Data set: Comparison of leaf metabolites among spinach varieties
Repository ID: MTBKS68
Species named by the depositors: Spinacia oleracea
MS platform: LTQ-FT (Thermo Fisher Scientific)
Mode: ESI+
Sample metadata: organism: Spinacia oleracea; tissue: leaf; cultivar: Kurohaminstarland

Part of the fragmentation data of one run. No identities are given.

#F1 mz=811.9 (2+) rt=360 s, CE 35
- 0-5%: 722.5, 793.6, 802.6, 996.4, 1067.6, 1068.5, 1164.6, 1222.4
- 5-30%: 666.1, 666.9, 681.4, 723.4, 728.4, 737.9, 788.9, 789.5, 794.4, 1066.5, 1165.6, 1166.5, 1223.6
- 30-100%: 680.6, 737.1

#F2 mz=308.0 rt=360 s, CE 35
- 0-5%: 238.2
- 5-30%: 175.1, 202.1, 208.2, 209.1, 245.0
- 30-100%: 244.1, 266.0, 280.0

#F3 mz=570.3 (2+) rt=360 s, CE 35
- 0-5%: 483.0
- 5-30%: 491.9, 506.0, 539.6, 561.5
- 30-100%: 541.5

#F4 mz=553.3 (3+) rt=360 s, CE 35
- 5-30%: 420.9, 425.7, 426.4, 452.0, 457.1, 460.6, 466.4, 468.2, 481.2, 508.1, 520.0, 530.0, 532.1, 538.2, 575.4, 583.3, 621.7, 622.5, 623.6, 630.6, 632.6, 668.1, 669.0, 676.3, 680.5, 681.9, 691.3, 747.0, 747.7
- 30-100%: 533.6, 541.9, 631.9, 677.0, 690.5, 701.5, 733.0

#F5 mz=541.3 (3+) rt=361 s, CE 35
- 0-5%: 525.7, 582.9, 680.4, 737.4
- 5-30%: 491.3, 497.9, 509.6
- 30-100%: 736.5

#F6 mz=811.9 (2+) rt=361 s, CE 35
- 0-5%: 724.1, 728.3, 729.0, 795.1, 995.6, 1065.5, 1067.6, 1167.7, 1222.6
- 5-30%: 666.1, 666.9, 680.1, 723.2, 794.1, 1066.4, 1164.5, 1165.4, 1166.5, 1223.6
- 30-100%: 680.9, 736.7, 737.4, 789.0

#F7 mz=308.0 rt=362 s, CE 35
- 0-5%: 180.1, 223.1
- 5-30%: 175.0, 208.1, 209.1, 245.2
- 30-100%: 202.1, 244.1, 266.0, 280.0

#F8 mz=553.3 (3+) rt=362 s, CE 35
- 5-30%: 425.9, 451.3, 457.3, 468.1, 481.1, 481.9, 490.1, 504.3, 510.3, 519.6, 520.5, 527.7, 529.3, 532.2, 533.6, 538.5, 547.6, 575.5, 583.4, 630.3, 668.7, 677.6, 680.3, 681.5, 682.1, 691.4, 701.5, 702.2, 733.2, 733.9, 747.1
- 30-100%: 542.0, 621.9, 632.1, 676.4, 690.5

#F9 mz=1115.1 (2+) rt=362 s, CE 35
- 30-100%: 563.9, 570.6, 1066.2, 1097.7

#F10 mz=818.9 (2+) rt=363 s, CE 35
- 0-5%: 727.6, 793.1, 966.4
- 5-30%: 308.1, 455.2, 472.2, 571.4, 642.3, 643.3, 666.0, 671.7, 688.1, 722.6, 737.4, 800.8, 801.7, 808.3, 994.4, 995.4, 1065.4, 1066.5, 1136.5, 1165.5, 1166.4, 1221.4, 1222.5, 1223.5, 1358.6
- 30-100%: 679.8, 680.4, 736.5, 744.5, 778.0, 786.4, 787.1, 1164.5

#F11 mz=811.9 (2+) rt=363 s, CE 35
- 0-5%: 722.6, 724.0, 996.4, 1167.5, 1222.5, 1224.5
- 5-30%: 666.2, 666.8, 681.3, 723.3, 728.6, 788.9, 794.1, 1066.5, 1067.5, 1164.7, 1165.6, 1166.5, 1223.6
- 30-100%: 680.5, 736.8, 737.6

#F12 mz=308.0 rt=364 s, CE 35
- 0-5%: 180.3, 238.0
- 5-30%: 175.1, 202.0, 208.1, 209.2, 245.0
- 30-100%: 244.1, 266.0, 280.0

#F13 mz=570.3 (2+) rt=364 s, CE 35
- 0-5%: 408.5, 483.0, 492.0, 539.3, 561.9
- 5-30%: 506.0, 561.3
- 30-100%: 541.5

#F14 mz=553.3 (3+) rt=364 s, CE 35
- 5-30%: 426.1, 451.5, 457.1, 466.4, 468.2, 481.3, 520.1, 522.1, 527.5, 529.6, 532.4, 533.2, 534.0, 538.4, 566.6, 575.4, 576.3, 583.4, 621.8, 623.1, 632.9, 639.2, 667.9, 668.9, 676.4, 677.5, 681.8, 682.5, 701.1, 702.0, 733.1, 738.6, 746.9
- 30-100%: 541.8, 631.9, 690.4

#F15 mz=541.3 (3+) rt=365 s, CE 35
- 0-5%: 497.7, 737.5
- 5-30%: 491.3, 509.6, 525.6
- 30-100%: 736.5

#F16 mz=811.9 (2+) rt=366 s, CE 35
- 0-5%: 665.8, 724.1, 728.1, 728.9, 802.6, 995.6, 1164.3, 1167.5
- 5-30%: 666.7, 680.1, 723.1, 736.4, 738.0, 788.8, 789.5, 794.1, 1066.5, 1067.5, 1165.5, 1166.6, 1222.5, 1223.6
- 30-100%: 680.9, 737.2

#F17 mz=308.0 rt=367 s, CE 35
- 0-5%: 180.1, 223.1
- 5-30%: 175.1, 208.1, 209.2, 245.0
- 30-100%: 202.1, 244.1, 265.9, 280.0

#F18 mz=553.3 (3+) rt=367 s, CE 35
- 5-30%: 425.9, 451.4, 460.6, 468.0, 481.0, 489.3, 494.7, 498.6, 510.3, 519.7, 528.2, 533.6, 576.1, 579.9, 588.0, 621.8, 630.9, 632.7, 639.2, 676.9, 681.6, 682.3, 724.6, 733.1, 747.0, 747.8, 821.2
- 30-100%: 457.3, 532.3, 538.2, 542.0, 575.2, 631.8, 676.3, 690.5, 701.5

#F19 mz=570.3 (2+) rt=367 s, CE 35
- 0-5%: 492.0, 505.8, 539.3, 561.9
- 5-30%: 561.3
- 30-100%: 541.5

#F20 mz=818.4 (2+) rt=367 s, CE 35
- 0-5%: 442.1, 455.3, 571.3, 625.5, 642.2, 671.5, 687.9, 713.9, 735.4, 795.7, 808.3, 995.5, 1066.5, 1180.7
- 5-30%: 472.2, 666.0, 722.6, 727.5, 744.4, 769.5, 800.4, 801.2, 994.5, 1065.6, 1136.8, 1165.6, 1221.6, 1222.5, 1358.6, 1359.6
- 30-100%: 680.0, 736.6, 778.0, 786.5, 1164.5

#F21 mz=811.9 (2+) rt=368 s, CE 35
- 0-5%: 308.3, 995.4, 1065.4, 1167.7, 1222.4
- 5-30%: 666.5, 680.2, 722.8, 723.5, 728.7, 789.0, 793.8, 794.5, 802.6, 1066.4, 1067.5, 1164.6, 1165.5, 1166.5, 1223.5
- 30-100%: 681.0, 736.7, 737.4

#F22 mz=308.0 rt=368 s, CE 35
- 0-5%: 180.1, 238.1
- 5-30%: 175.0, 208.2, 209.2, 245.1
- 30-100%: 202.1, 244.0, 265.9, 280.0

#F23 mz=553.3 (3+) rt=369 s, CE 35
- 5-30%: 425.9, 451.3, 457.0, 477.0, 481.4, 489.8, 498.3, 528.3, 529.5, 530.4, 533.8, 538.1, 541.3, 567.0, 575.9, 608.6, 610.0, 621.7, 622.4, 630.5, 644.9, 659.8, 677.5, 680.1, 681.7, 691.5, 701.4, 724.6
- 30-100%: 542.1, 575.2, 632.0, 676.7, 690.5, 702.2, 733.0, 747.0

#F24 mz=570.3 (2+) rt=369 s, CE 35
- 0-5%: 492.0, 505.7, 539.3, 540.0
- 5-30%: 483.0, 561.3, 561.9
- 30-100%: 541.5

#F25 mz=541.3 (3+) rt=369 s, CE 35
- 0-5%: 525.8
- 5-30%: 491.2, 509.6, 680.1, 737.4
- 30-100%: 736.5

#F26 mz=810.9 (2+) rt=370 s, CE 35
- 0-5%: 533.5, 1222.6
- 5-30%: 666.1, 679.7, 722.2, 722.8, 737.4, 787.8, 788.5, 793.0, 994.4, 1065.4, 1066.3, 1164.5, 1165.4, 1221.6
- 30-100%: 680.5, 736.5

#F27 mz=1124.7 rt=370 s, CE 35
- 0-5%: 767.3, 1038.9
- 5-30%: 560.4, 768.3, 782.5, 783.2, 786.4, 858.8, 864.3, 869.5, 881.6, 893.2, 912.4, 914.8, 967.5, 995.6, 1005.8, 1013.8, 1052.8, 1062.9, 1107.0
- 30-100%: 1066.1, 1066.7, 1096.4

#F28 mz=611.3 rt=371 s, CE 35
- 0-5%: 353.3, 562.1
- 5-30%: 195.2, 236.3, 249.4, 334.6, 336.3, 355.1, 366.1, 367.3, 369.2, 370.1, 397.5, 399.6, 437.3, 448.6, 494.1
- 30-100%: 398.5, 449.2, 450.2, 579.3

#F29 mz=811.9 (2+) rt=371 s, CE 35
- 0-5%: 241.1, 308.3, 722.6, 742.6, 802.5, 994.5, 1067.2, 1183.7
- 5-30%: 263.0, 348.5, 370.3, 381.1, 456.0, 535.5, 551.2, 611.4, 629.4, 658.6, 666.6, 723.8, 728.5, 738.0, 757.0, 771.1, 789.0, 924.6, 996.6, 1033.7, 1065.6, 1165.1, 1166.5, 1222.1, 1223.5
- 30-100%: 680.7, 736.5, 737.3

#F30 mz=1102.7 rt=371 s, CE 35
- 5-30%: 666.5
- 30-100%: 834.5, 971.4, 1044.6, 1084.4

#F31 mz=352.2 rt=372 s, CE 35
- 0-5%: 118.2
- 30-100%: 235.1

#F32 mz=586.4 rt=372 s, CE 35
- 5-30%: 235.1
- 30-100%: 351.9, 468.9

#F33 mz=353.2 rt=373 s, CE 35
- 30-100%: 235.1, 236.2

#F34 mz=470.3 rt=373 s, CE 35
- 5-30%: 235.1, 236.2
- 30-100%: 351.8, 352.8

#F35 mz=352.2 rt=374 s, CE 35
- 0-5%: 118.3
- 30-100%: 235.1

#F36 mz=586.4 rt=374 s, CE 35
- 0-5%: 526.5, 551.2
- 5-30%: 235.2, 351.4, 468.2
- 30-100%: 352.1, 469.0

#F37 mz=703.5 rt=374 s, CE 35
- 30-100%: 469.0

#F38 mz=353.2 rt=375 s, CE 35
- 5-30%: 118.5
- 30-100%: 235.1, 236.1

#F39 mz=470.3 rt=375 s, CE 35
- 5-30%: 235.2, 236.3
- 30-100%: 351.8, 352.8

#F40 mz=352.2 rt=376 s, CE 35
- 30-100%: 235.2
